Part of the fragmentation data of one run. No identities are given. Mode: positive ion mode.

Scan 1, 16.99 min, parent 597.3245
BEGIN PEAKS
579.3006 | 22
558.7152 | 13
535.7715 | 17
526.7645 | 20
518.7692 | 15
514.7950 | 18
506.7352 | 13
498.7159 | 12
488.7798 | 13
362.8065 | 15
338.2794 | 46
337.3215 | 17
337.2793 | 100
304.8597 | 14
286.8851 | 23
283.8885 | 24
265.9142 | 13
250.9409 | 16
232.9293 | 13
222.9457 | 14
155.0119 | 17
81.0708 | 13
END PEAKS

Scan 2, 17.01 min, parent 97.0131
BEGIN PEAKS
90.9485 | 75
89.9890 | 31
87.0125 | 100
87.0054 | 92
74.9400 | 56
72.9444 | 72
END PEAKS

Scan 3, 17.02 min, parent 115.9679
BEGIN PEAKS
113.9739 | 25
113.9641 | 34
112.9694 | 59
105.1124 | 38
105.0394 | 100
105.0229 | 43
102.9483 | 83
96.0084 | 46
94.9494 | 43
92.9493 | 39
76.9345 | 48
74.9307 | 61
72.9373 | 62
END PEAKS

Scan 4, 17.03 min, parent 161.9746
BEGIN PEAKS
151.9605 | 45
150.9883 | 27
150.9591 | 40
149.9884 | 39
148.9674 | 56
148.9588 | 37
142.9771 | 34
142.9664 | 52
138.9550 | 27
136.9700 | 26
134.9850 | 26
133.9519 | 27
131.9731 | 26
121.9653 | 32
119.9521 | 49
118.9669 | 78
114.9550 | 31
102.9685 | 42
102.9489 | 37
96.9369 | 46
84.9590 | 100
74.9368 | 38
END PEAKS

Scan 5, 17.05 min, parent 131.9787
BEGIN PEAKS
131.9767 | 17
126.9259 | 19
124.9572 | 21
123.9650 | 38
121.9669 | 100
115.9649 | 18
113.9641 | 22
108.9544 | 15
108.9192 | 22
107.0130 | 50
106.0199 | 29
105.9632 | 22
104.9053 | 16
100.9544 | 16
97.0102 | 39
90.9719 | 19
90.9463 | 36
90.8989 | 13
89.9629 | 19
88.9090 | 24
87.0039 | 23
86.9540 | 18
END PEAKS

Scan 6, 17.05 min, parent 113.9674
BEGIN PEAKS
109.9441 | 25
109.0087 | 18
108.9595 | 36
108.0073 | 50
107.0125 | 100
107.0010 | 35
105.0396 | 44
104.9539 | 20
101.0160 | 22
100.9514 | 19
99.0044 | 24
98.0078 | 76
91.9998 | 23
90.9477 | 85
86.9397 | 20
76.9342 | 20
72.9368 | 71
END PEAKS

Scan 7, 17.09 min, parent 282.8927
BEGIN PEAKS
270.9358 | 22
261.8944 | 20
260.8915 | 30
259.8927 | 58
258.8845 | 16
254.9209 | 20
254.8888 | 36
253.8793 | 17
252.8978 | 25
251.9102 | 24
250.9147 | 18
249.9130 | 100
237.8806 | 18
236.8787 | 59
231.9054 | 29
228.8936 | 19
226.8911 | 28
226.8764 | 24
225.8971 | 14
219.9274 | 15
210.9093 | 15
180.9148 | 14
END PEAKS

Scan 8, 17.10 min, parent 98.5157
BEGIN PEAKS
96.0103 | 100
90.9500 | 71
89.9367 | 28
87.0036 | 58
72.9374 | 43
END PEAKS

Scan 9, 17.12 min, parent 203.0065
BEGIN PEAKS
178.0060 | 34
175.0413 | 47
174.0214 | 48
162.0817 | 41
160.9775 | 38
159.9712 | 100
150.9584 | 50
149.9902 | 37
148.9898 | 63
136.9538 | 89
134.9921 | 32
132.9669 | 46
131.9776 | 67
130.9691 | 38
125.9631 | 34
117.9636 | 42
117.0158 | 32
116.9644 | 52
113.9694 | 50
113.9662 | 71
90.9486 | 68
72.9379 | 33
END PEAKS

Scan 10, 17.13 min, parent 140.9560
BEGIN PEAKS
140.9534 | 45
136.9682 | 19
136.9520 | 63
135.9721 | 22
134.9601 | 14
132.1684 | 19
131.9745 | 100
129.9568 | 27
121.9653 | 23
119.9538 | 37
116.9727 | 25
115.9633 | 19
113.9679 | 45
107.0153 | 28
103.9557 | 28
102.9623 | 23
100.8945 | 15
96.9467 | 22
90.9471 | 15
88.9321 | 19
85.9406 | 13
72.9379 | 19
END PEAKS

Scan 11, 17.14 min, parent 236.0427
BEGIN PEAKS
220.8786 | 21
209.0039 | 16
206.9376 | 18
206.8825 | 17
204.9789 | 21
204.0086 | 22
200.0006 | 41
195.9877 | 16
194.9940 | 49
192.9883 | 15
190.9868 | 22
177.0178 | 15
176.9857 | 100
170.9764 | 15
165.0025 | 15
162.9725 | 18
162.9638 | 25
155.9740 | 15
134.9779 | 16
130.9825 | 26
125.0021 | 31
90.9479 | 17
END PEAKS

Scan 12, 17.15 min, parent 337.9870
BEGIN PEAKS
298.8675 | 46
297.8711 | 31
295.9135 | 18
292.8759 | 15
276.8975 | 21
274.8548 | 37
273.8693 | 15
273.8524 | 26
272.8556 | 100
266.9096 | 28
254.8876 | 32
253.8848 | 42
244.8600 | 15
226.8958 | 76
217.9015 | 18
216.8824 | 15
216.8659 | 19
215.9056 | 22
213.8856 | 15
208.8844 | 15
207.8746 | 14
198.8546 | 15
END PEAKS

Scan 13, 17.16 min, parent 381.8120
BEGIN PEAKS
367.8655 | 64
359.8190 | 35
354.8098 | 29
345.8249 | 29
340.8934 | 31
337.8127 | 28
336.8056 | 68
330.3588 | 30
321.8941 | 41
301.8136 | 62
296.9445 | 37
290.8543 | 29
281.8687 | 34
280.8693 | 35
278.9042 | 34
226.8954 | 100
226.8838 | 32
225.8897 | 51
225.8854 | 36
219.8825 | 32
215.9028 | 61
209.8993 | 37
END PEAKS

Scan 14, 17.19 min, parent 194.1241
BEGIN PEAKS
192.1428 | 12
172.9738 | 15
150.9846 | 12
150.9677 | 15
143.9765 | 16
138.0669 | 23
136.0614 | 14
136.0513 | 23
135.0444 | 100
134.0671 | 14
133.0669 | 50
132.9633 | 13
131.9468 | 13
129.9358 | 12
125.0000 | 13
120.9665 | 18
119.9568 | 13
118.9412 | 12
108.0550 | 16
107.0517 | 47
105.0747 | 14
103.0571 | 15
END PEAKS

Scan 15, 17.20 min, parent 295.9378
BEGIN PEAKS
274.8981 | 29
273.8864 | 47
259.0224 | 38
254.8876 | 28
253.8797 | 100
248.9139 | 44
248.8988 | 40
244.8615 | 43
244.8508 | 54
237.2126 | 28
227.9957 | 34
226.8951 | 65
217.9003 | 34
214.9479 | 28
213.8899 | 57
212.9640 | 31
199.8664 | 32
197.8889 | 29
190.9606 | 28
186.9478 | 33
159.9721 | 28
130.9762 | 28
END PEAKS

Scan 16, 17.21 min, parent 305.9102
BEGIN PEAKS
298.8824 | 11
283.8947 | 15
282.8857 | 63
276.8909 | 13
266.8734 | 11
254.8866 | 66
253.9097 | 12
253.8872 | 66
238.2724 | 10
236.8709 | 15
228.9008 | 13
226.9671 | 17
226.8920 | 100
217.9038 | 17
216.9016 | 13
215.8999 | 84
214.8985 | 11
198.8923 | 18
197.9181 | 13
149.0266 | 22
136.0471 | 10
113.0600 | 12
END PEAKS

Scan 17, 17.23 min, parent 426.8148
BEGIN PEAKS
403.8153 | 24
403.8015 | 26
385.8472 | 30
385.7941 | 42
358.8104 | 26
354.8097 | 100
352.8193 | 43
336.8080 | 78
330.8216 | 29
328.8123 | 26
326.8189 | 30
325.8315 | 31
315.9074 | 24
305.8161 | 25
302.8865 | 23
302.8143 | 25
287.8349 | 35
282.8825 | 33
226.8921 | 77
215.9091 | 24
198.9057 | 30
198.8970 | 31
END PEAKS

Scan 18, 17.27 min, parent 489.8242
BEGIN PEAKS
462.5507 | 42
450.0562 | 44
446.7984 | 44
429.8023 | 63
408.8404 | 41
385.8952 | 42
373.8181 | 41
371.8909 | 41
338.8066 | 63
327.8179 | 41
306.8497 | 62
303.7876 | 41
302.8145 | 41
300.8677 | 44
252.8997 | 42
236.9015 | 41
226.8953 | 100
215.9003 | 51
204.1176 | 42
198.8980 | 42
183.9605 | 41
124.9983 | 45
END PEAKS

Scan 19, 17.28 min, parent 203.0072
BEGIN PEAKS
200.0114 | 35
194.9931 | 39
177.9817 | 28
176.9895 | 57
162.9718 | 22
159.9692 | 100
156.0163 | 31
154.9602 | 25
149.9949 | 28
148.9881 | 30
146.9749 | 30
136.9552 | 66
134.9530 | 18
131.9736 | 86
118.9420 | 25
116.9736 | 28
113.9723 | 28
113.9645 | 34
102.9717 | 18
100.9699 | 44
97.9713 | 17
84.9576 | 28
END PEAKS

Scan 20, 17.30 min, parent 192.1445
BEGIN PEAKS
190.1618 | 16
165.0890 | 13
146.9638 | 15
140.9980 | 9
138.0399 | 6
135.0431 | 100
134.8926 | 10
134.8410 | 5
133.0650 | 54
131.9468 | 11
131.9257 | 16
128.9657 | 8
125.0074 | 17
118.0381 | 12
107.0535 | 32
107.0514 | 46
106.0783 | 11
105.9317 | 16
105.0709 | 31
92.0585 | 17
79.0540 | 13
77.0377 | 14
END PEAKS

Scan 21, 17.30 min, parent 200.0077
BEGIN PEAKS
189.0047 | 18
180.9852 | 19
177.9831 | 34
177.9621 | 23
176.9881 | 21
173.9870 | 18
166.9959 | 26
162.9724 | 29
159.9688 | 100
158.9746 | 17
148.9881 | 39
148.9777 | 20
147.9902 | 22
141.9621 | 25
132.9946 | 48
131.9781 | 80
131.9745 | 60
130.9657 | 16
125.9615 | 20
116.0008 | 17
113.9651 | 34
88.9344 | 19
END PEAKS

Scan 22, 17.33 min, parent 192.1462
BEGIN PEAKS
174.0991 | 8
164.9946 | 6
164.9828 | 6
164.1188 | 7
155.8957 | 7
153.9541 | 6
151.0203 | 6
150.9846 | 6
150.0662 | 7
147.0381 | 6
145.9893 | 6
143.9728 | 12
135.0441 | 100
134.9228 | 6
134.0706 | 6
133.9413 | 7
133.0671 | 17
133.0604 | 12
107.0450 | 22
105.0700 | 13
79.0513 | 7
77.0417 | 8
END PEAKS

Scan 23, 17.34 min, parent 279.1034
BEGIN PEAKS
238.0495 | 10
236.0361 | 17
205.0179 | 10
203.0022 | 19
197.0122 | 11
196.0007 | 11
194.9951 | 22
179.0033 | 14
177.9840 | 15
176.9850 | 100
166.9996 | 8
163.9783 | 8
162.9714 | 8
158.9722 | 13
153.9678 | 8
153.9565 | 33
149.0251 | 21
148.9900 | 20
136.9536 | 27
135.9492 | 13
132.9936 | 7
108.9587 | 8
END PEAKS

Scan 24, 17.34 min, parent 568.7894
BEGIN PEAKS
525.7884 | 30
516.7401 | 32
498.7194 | 24
483.7242 | 35
442.8415 | 25
440.8540 | 49
426.7947 | 32
405.7743 | 24
387.7526 | 42
383.8470 | 25
381.8038 | 75
381.7886 | 31
379.8172 | 43
377.8049 | 24
354.8121 | 100
353.8147 | 24
336.8492 | 46
336.8022 | 49
334.8081 | 24
330.8153 | 26
287.8336 | 23
285.8179 | 28
END PEAKS

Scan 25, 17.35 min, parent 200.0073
BEGIN PEAKS
194.9978 | 15
180.9776 | 23
180.9742 | 17
179.0149 | 17
177.9775 | 31
176.9863 | 39
166.9959 | 9
162.9687 | 17
159.9696 | 100
149.9875 | 13
148.9788 | 12
146.9564 | 14
141.9604 | 15
136.9528 | 24
134.9771 | 12
132.9945 | 36
131.9735 | 68
130.9683 | 13
115.9778 | 18
115.9745 | 13
113.9644 | 37
108.9535 | 13
END PEAKS

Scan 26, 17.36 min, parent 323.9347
BEGIN PEAKS
275.8889 | 18
268.9384 | 17
263.8813 | 11
258.9123 | 15
258.8647 | 11
255.9078 | 11
254.8958 | 34
254.8803 | 18
253.9151 | 14
253.8789 | 22
249.9193 | 12
244.9098 | 14
226.9160 | 17
226.8945 | 100
216.9063 | 31
215.9253 | 11
215.9024 | 20
198.8980 | 17
196.8996 | 11
180.8906 | 16
149.9837 | 11
97.0372 | 11
END PEAKS

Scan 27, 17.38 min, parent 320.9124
BEGIN PEAKS
298.8860 | 13
298.8752 | 19
276.9003 | 10
274.8912 | 9
256.8908 | 20
255.8925 | 29
254.8904 | 62
253.8813 | 13
252.8977 | 9
244.9030 | 8
228.9036 | 9
226.8914 | 100
224.8960 | 15
219.8954 | 10
217.8982 | 12
216.9051 | 14
215.8997 | 39
214.8869 | 9
208.8859 | 17
198.9009 | 10
197.8876 | 16
180.8908 | 10
END PEAKS

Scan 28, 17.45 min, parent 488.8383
BEGIN PEAKS
468.0554 | 55
451.8214 | 48
449.7900 | 46
445.4889 | 49
444.8203 | 54
426.8372 | 100
357.7892 | 46
356.8129 | 54
354.8176 | 93
352.7973 | 48
333.8325 | 61
322.8308 | 65
320.8130 | 46
315.9999 | 51
312.8620 | 45
289.8267 | 45
285.8220 | 43
226.8853 | 65
226.8737 | 51
215.9118 | 46
208.9973 | 46
131.1146 | 57
END PEAKS

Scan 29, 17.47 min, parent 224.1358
BEGIN PEAKS
201.9734 | 8
200.9738 | 8
197.1252 | 9
193.0245 | 10
177.9580 | 8
176.9873 | 8
166.0602 | 15
165.0903 | 15
165.0590 | 49
153.0419 | 8
148.9618 | 9
140.9944 | 11
121.0660 | 76
119.0470 | 48
114.9616 | 8
93.0699 | 96
91.0946 | 8
91.0550 | 100
90.9121 | 9
84.9600 | 9
80.0548 | 9
79.0569 | 15
END PEAKS

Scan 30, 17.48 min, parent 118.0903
BEGIN PEAKS
118.0872 | 100
114.0737 | 7
113.9620 | 10
112.9841 | 4
111.9840 | 5
111.9694 | 5
110.1384 | 2
104.0198 | 8
103.0618 | 5
102.9468 | 5
101.9397 | 5
96.0565 | 4
96.0055 | 7
88.9321 | 6
87.0139 | 2
87.0054 | 6
73.9876 | 6
END PEAKS

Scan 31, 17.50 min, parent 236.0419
BEGIN PEAKS
195.0423 | 9
194.9956 | 23
194.9888 | 27
193.9848 | 9
193.0288 | 6
180.9796 | 8
177.9799 | 17
177.0031 | 21
176.9843 | 100
175.0173 | 10
163.9845 | 8
158.9716 | 10
153.9555 | 24
152.9964 | 13
148.9892 | 12
146.9712 | 7
136.9547 | 14
135.9428 | 9
134.9725 | 14
132.9960 | 6
124.9995 | 15
118.9435 | 11
END PEAKS

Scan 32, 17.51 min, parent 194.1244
BEGIN PEAKS
192.1396 | 21
168.9428 | 10
167.9831 | 8
167.9653 | 11
153.9587 | 15
153.0589 | 7
153.0437 | 13
148.9861 | 9
138.0633 | 8
136.9503 | 9
136.0507 | 9
135.9793 | 9
135.0445 | 100
134.9744 | 7
133.0887 | 8
133.0701 | 15
125.0034 | 9
123.0395 | 10
118.0597 | 9
108.0503 | 12
107.0508 | 54
93.0556 | 10
END PEAKS

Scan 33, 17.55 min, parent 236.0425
BEGIN PEAKS
219.0394 | 8
195.0094 | 21
194.9944 | 48
194.9658 | 10
193.0301 | 22
179.0722 | 13
177.9896 | 10
177.9860 | 17
177.9814 | 11
177.0236 | 12
176.9861 | 100
158.9774 | 14
158.9669 | 9
154.9778 | 16
154.9643 | 9
153.9584 | 23
149.9928 | 11
149.9818 | 8
125.0034 | 14
116.9628 | 7
103.0509 | 8
88.9683 | 14
END PEAKS

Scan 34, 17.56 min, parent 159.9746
BEGIN PEAKS
158.1573 | 16
154.9662 | 19
152.9737 | 16
150.9545 | 15
148.9871 | 60
147.0084 | 17
136.9559 | 100
134.9726 | 15
133.9555 | 22
132.9775 | 16
129.9795 | 20
118.9846 | 18
118.9446 | 14
116.9744 | 16
115.9947 | 15
114.9911 | 26
113.9642 | 35
108.9576 | 14
100.9683 | 21
98.0593 | 22
89.9411 | 15
84.9571 | 19
END PEAKS

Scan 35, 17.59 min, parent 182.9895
BEGIN PEAKS
174.0234 | 47
173.9860 | 30
160.9825 | 22
159.9799 | 26
154.9687 | 39
150.9564 | 27
148.9798 | 32
148.9712 | 40
141.9578 | 50
133.9706 | 48
131.9724 | 100
130.9797 | 27
130.9664 | 44
114.9714 | 29
114.9616 | 23
113.9723 | 24
113.9641 | 82
112.9565 | 23
102.9499 | 26
95.0852 | 21
88.9336 | 23
80.0589 | 21
END PEAKS

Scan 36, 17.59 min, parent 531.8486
BEGIN PEAKS
521.8627 | 22
508.8450 | 27
503.8709 | 22
498.1965 | 21
489.8089 | 100
485.8280 | 47
444.8462 | 23
427.8226 | 25
426.9080 | 24
420.7625 | 22
391.7984 | 34
381.8016 | 50
354.8145 | 71
336.8135 | 32
336.8006 | 31
332.8322 | 42
327.8152 | 36
324.8426 | 36
313.8294 | 22
285.8272 | 22
226.8964 | 53
215.8961 | 21
END PEAKS

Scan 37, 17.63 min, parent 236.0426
BEGIN PEAKS
214.9277 | 7
202.0169 | 6
195.0183 | 7
194.9962 | 44
193.0542 | 10
193.0286 | 18
180.9808 | 8
177.9803 | 14
176.9859 | 100
167.9732 | 7
162.9694 | 9
159.9702 | 8
153.9571 | 31
148.9942 | 13
136.9545 | 13
134.9619 | 6
130.9807 | 10
125.9620 | 10
125.0032 | 45
113.9625 | 6
109.9554 | 6
108.9576 | 6
END PEAKS

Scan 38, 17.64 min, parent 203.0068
BEGIN PEAKS
194.9932 | 47
194.9583 | 21
191.0601 | 24
176.9901 | 42
160.9725 | 41
159.9857 | 22
159.9672 | 100
148.9999 | 66
148.9933 | 74
147.0195 | 21
146.9731 | 22
141.9606 | 54
136.9564 | 71
132.9958 | 76
131.9782 | 58
130.9773 | 25
130.9674 | 28
120.9607 | 39
113.9642 | 33
108.9592 | 21
84.9584 | 36
72.9392 | 24
END PEAKS

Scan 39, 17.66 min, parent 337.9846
BEGIN PEAKS
318.1425 | 20
296.9718 | 20
295.9314 | 32
295.9049 | 39
275.8968 | 27
275.8888 | 27
271.8963 | 18
267.9101 | 17
256.9399 | 18
254.8910 | 72
253.9086 | 18
253.8852 | 83
228.8911 | 25
226.8951 | 100
217.9365 | 18
215.9026 | 78
214.8907 | 18
213.9030 | 30
208.8827 | 29
206.9178 | 17
202.9807 | 30
177.9772 | 28
END PEAKS

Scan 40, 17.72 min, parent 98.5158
BEGIN PEAKS
92.9508 | 83
87.0040 | 100
END PEAKS

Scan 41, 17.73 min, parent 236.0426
BEGIN PEAKS
200.0015 | 15
194.9902 | 23
193.9912 | 11
186.8893 | 6
178.9908 | 9
177.9733 | 9
176.9868 | 100
175.0194 | 7
174.9915 | 10
166.9886 | 7
166.8027 | 6
159.9918 | 16
153.9589 | 28
153.0010 | 8
151.9576 | 11
148.9940 | 22
136.9543 | 10
135.9811 | 10
133.9732 | 7
125.0019 | 10
117.9615 | 11
99.9878 | 6
END PEAKS

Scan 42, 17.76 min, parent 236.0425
BEGIN PEAKS
218.1580 | 10
194.9943 | 46
193.9946 | 13
193.0293 | 19
191.0382 | 11
188.9268 | 14
177.9825 | 16
177.0015 | 23
176.9845 | 100
175.0179 | 21
161.9902 | 12
159.9693 | 13
158.9759 | 26
153.9556 | 18
148.9880 | 13
136.9536 | 20
135.9694 | 26
135.9439 | 12
131.9710 | 14
125.0168 | 14
125.0039 | 52
120.9581 | 13
END PEAKS

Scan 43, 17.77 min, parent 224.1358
BEGIN PEAKS
186.9395 | 9
183.9128 | 10
177.9843 | 16
167.0341 | 12
166.0572 | 25
165.0544 | 93
149.0291 | 11
131.9732 | 10
128.9657 | 19
125.0223 | 11
121.0791 | 25
121.0653 | 43
113.9658 | 12
104.0557 | 13
103.0549 | 16
94.0818 | 14
93.0708 | 100
92.0553 | 30
91.0553 | 51
80.0576 | 9
78.9941 | 11
77.0377 | 11
END PEAKS

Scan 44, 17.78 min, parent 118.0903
BEGIN PEAKS
114.0426 | 100
113.9674 | 63
74.9440 | 75
END PEAKS

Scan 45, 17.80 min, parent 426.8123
BEGIN PEAKS
401.9119 | 23
401.8935 | 22
399.8584 | 23
378.7326 | 25
367.3175 | 25
356.8835 | 21
354.8111 | 100
339.3056 | 25
338.8055 | 28
338.2124 | 23
336.7967 | 52
332.8594 | 23
305.8201 | 32
289.8684 | 21
277.8503 | 25
254.8999 | 23
244.9204 | 21
228.9006 | 29
226.8980 | 32
226.8853 | 23
212.9082 | 21
174.0163 | 25
END PEAKS

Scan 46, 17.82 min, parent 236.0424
BEGIN PEAKS
213.9437 | 5
206.9377 | 5
195.1507 | 5
194.9967 | 30
193.9864 | 9
190.9628 | 6
177.0260 | 6
176.9853 | 100
175.0194 | 10
158.9669 | 6
153.9557 | 18
148.9926 | 15
148.0198 | 7
135.9686 | 5
130.9797 | 5
128.9849 | 5
125.0020 | 20
124.0434 | 6
108.9592 | 7
97.0055 | 6
91.0596 | 6
90.9500 | 6
END PEAKS

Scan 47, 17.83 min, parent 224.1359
BEGIN PEAKS
222.1556 | 10
218.9478 | 11
169.0284 | 10
166.0661 | 10
165.0937 | 14
165.0714 | 11
165.0540 | 52
155.9741 | 9
147.0938 | 11
146.9638 | 11
121.0673 | 36
121.0575 | 9
120.0574 | 23
119.0565 | 11
119.0489 | 14
96.0520 | 9
95.0509 | 9
94.0848 | 10
93.0719 | 100
91.0536 | 91
79.0540 | 9
77.0390 | 18
END PEAKS

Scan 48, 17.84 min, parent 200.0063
BEGIN PEAKS
177.9784 | 18
176.9851 | 28
159.9706 | 81
149.9940 | 35
149.9849 | 28
148.9886 | 92
148.9758 | 68
136.9548 | 33
136.9468 | 40
134.9770 | 34
132.9969 | 33
131.9741 | 100
129.9760 | 19
127.0744 | 18
116.9704 | 31
116.9628 | 28
114.9689 | 28
113.9638 | 45
106.9947 | 18
105.9695 | 19
90.9486 | 18
86.9383 | 18
END PEAKS

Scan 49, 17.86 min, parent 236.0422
BEGIN PEAKS
231.9935 | 8
200.0446 | 9
194.9947 | 35
194.9840 | 18
194.0040 | 8
193.0298 | 12
179.0706 | 8
177.0850 | 8
176.9846 | 100
175.0190 | 21
164.9820 | 19
164.9691 | 14
158.9689 | 12
152.9973 | 11
148.9861 | 12
136.9543 | 28
135.9691 | 28
132.9949 | 19
132.9563 | 8
125.9617 | 21
125.0052 | 13
117.9576 | 10
END PEAKS

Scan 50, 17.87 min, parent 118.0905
BEGIN PEAKS
118.0871 | 100
111.9889 | 2
111.9678 | 9
108.9593 | 18
107.0185 | 7
105.0402 | 8
96.9739 | 6
87.0611 | 9
86.9811 | 4
76.9342 | 7
72.9392 | 4
END PEAKS

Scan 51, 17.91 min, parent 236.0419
BEGIN PEAKS
197.0157 | 12
194.9948 | 20
193.9891 | 7
193.0288 | 19
191.0030 | 8
176.9859 | 100
165.9897 | 13
162.1792 | 7
159.9661 | 18
158.9753 | 12
153.9552 | 18
152.9948 | 10
150.9763 | 10
145.9690 | 13
136.9510 | 20
134.9655 | 12
133.0128 | 7
133.0009 | 13
132.9976 | 24
132.9943 | 17
125.0038 | 26
120.9585 | 12
END PEAKS

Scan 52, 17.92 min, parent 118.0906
BEGIN PEAKS
110.8674 | 38
104.9900 | 100
99.9480 | 74
72.9353 | 68
END PEAKS

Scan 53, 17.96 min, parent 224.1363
BEGIN PEAKS
215.9973 | 11
198.9902 | 14
198.9542 | 10
186.9500 | 11
180.9829 | 10
165.0674 | 11
165.0547 | 62
144.9535 | 12
137.1331 | 12
135.0242 | 11
131.9732 | 11
123.0871 | 11
121.0794 | 11
121.0670 | 42
119.0581 | 11
119.0498 | 10
94.0952 | 10
93.0699 | 80
91.0976 | 11
91.0644 | 21
91.0539 | 100
72.9405 | 20
END PEAKS

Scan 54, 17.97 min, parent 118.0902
BEGIN PEAKS
118.0863 | 100
113.9625 | 11
110.0196 | 10
108.9656 | 8
105.0387 | 12
96.0475 | 3
74.0692 | 3
72.9407 | 16
END PEAKS

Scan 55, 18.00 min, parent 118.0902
BEGIN PEAKS
118.0869 | 100
114.0475 | 11
113.9667 | 17
108.0455 | 11
106.1114 | 3
100.9868 | 3
93.0335 | 2
88.9293 | 9
END PEAKS

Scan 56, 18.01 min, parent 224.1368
BEGIN PEAKS
222.1168 | 13
217.9930 | 12
189.9762 | 12
177.9580 | 12
167.0579 | 13
166.0538 | 41
165.0569 | 100
157.9937 | 12
153.9446 | 12
149.0291 | 12
132.9669 | 12
121.0658 | 41
119.0631 | 11
103.0556 | 14
94.0714 | 11
93.0710 | 47
91.0646 | 19
91.0581 | 27
91.0500 | 33
90.9471 | 19
85.0348 | 12
77.0377 | 11
END PEAKS

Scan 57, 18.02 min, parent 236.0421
BEGIN PEAKS
228.9977 | 6
219.1774 | 11
194.9958 | 13
193.0317 | 7
176.9847 | 100
176.9640 | 5
175.0336 | 11
163.9698 | 6
158.9682 | 8
153.9759 | 8
153.9570 | 29
153.0002 | 8
138.0327 | 5
136.9629 | 6
136.9516 | 6
135.9686 | 9
132.9960 | 8
130.9937 | 6
125.0037 | 14
113.9609 | 5
108.9550 | 8
91.0581 | 6
END PEAKS

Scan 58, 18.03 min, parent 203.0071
BEGIN PEAKS
179.0276 | 21
178.9621 | 20
177.9907 | 20
176.9852 | 26
164.9848 | 21
159.9706 | 100
156.9813 | 19
154.9644 | 23
153.9598 | 25
148.9880 | 44
147.9677 | 24
147.0808 | 24
146.9601 | 20
141.9595 | 27
136.9611 | 20
136.9468 | 26
133.9962 | 21
131.9926 | 21
131.9758 | 99
130.9762 | 38
126.0101 | 22
107.9469 | 20
END PEAKS

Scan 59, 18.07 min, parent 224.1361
BEGIN PEAKS
224.1324 | 100
185.0168 | 14
168.9428 | 14
166.0562 | 13
165.0753 | 12
165.0564 | 84
164.1424 | 12
163.0108 | 10
159.9915 | 12
149.0296 | 34
147.9770 | 12
132.9475 | 13
124.9573 | 13
121.0651 | 74
120.0574 | 10
118.9780 | 10
103.0551 | 35
95.0509 | 12
94.0699 | 10
93.0695 | 96
91.0546 | 35
84.9586 | 11
END PEAKS

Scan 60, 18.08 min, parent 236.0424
BEGIN PEAKS
195.9682 | 20
193.0354 | 14
193.0224 | 13
191.0000 | 27
177.0025 | 31
176.9875 | 100
175.0193 | 18
160.0186 | 11
159.0326 | 12
158.9727 | 25
153.9557 | 44
152.9908 | 19
150.9790 | 10
139.0157 | 19
135.9698 | 26
126.9691 | 12
125.0240 | 10
125.0032 | 45
124.9521 | 11
106.9947 | 12
97.0099 | 23
78.9982 | 10
END PEAKS

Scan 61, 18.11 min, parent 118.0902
BEGIN PEAKS
115.0338 | 100
108.0392 | 84
107.9628 | 35
106.9931 | 22
106.9836 | 45
106.9425 | 61
104.9508 | 33
104.9367 | 18
103.0199 | 67
102.8490 | 18
102.0557 | 27
91.0654 | 69
89.9499 | 33
87.0025 | 71
END PEAKS

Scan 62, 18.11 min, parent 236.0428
BEGIN PEAKS
218.0089 | 8
204.0433 | 8
200.0028 | 8
197.0114 | 8
193.9870 | 7
179.0010 | 7
177.9927 | 7
176.9870 | 100
175.0275 | 8
174.9910 | 8
163.0010 | 8
153.9539 | 17
135.9732 | 12
133.0185 | 13
133.0040 | 7
132.9925 | 11
130.9937 | 8
125.9613 | 13
117.9590 | 11
114.9813 | 7
106.9985 | 9
106.9799 | 8
END PEAKS

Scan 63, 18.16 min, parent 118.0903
BEGIN PEAKS
118.0876 | 100
114.1179 | 3
114.0459 | 5
113.9658 | 5
100.9437 | 2
97.9683 | 4
96.0550 | 7
96.0123 | 9
END PEAKS
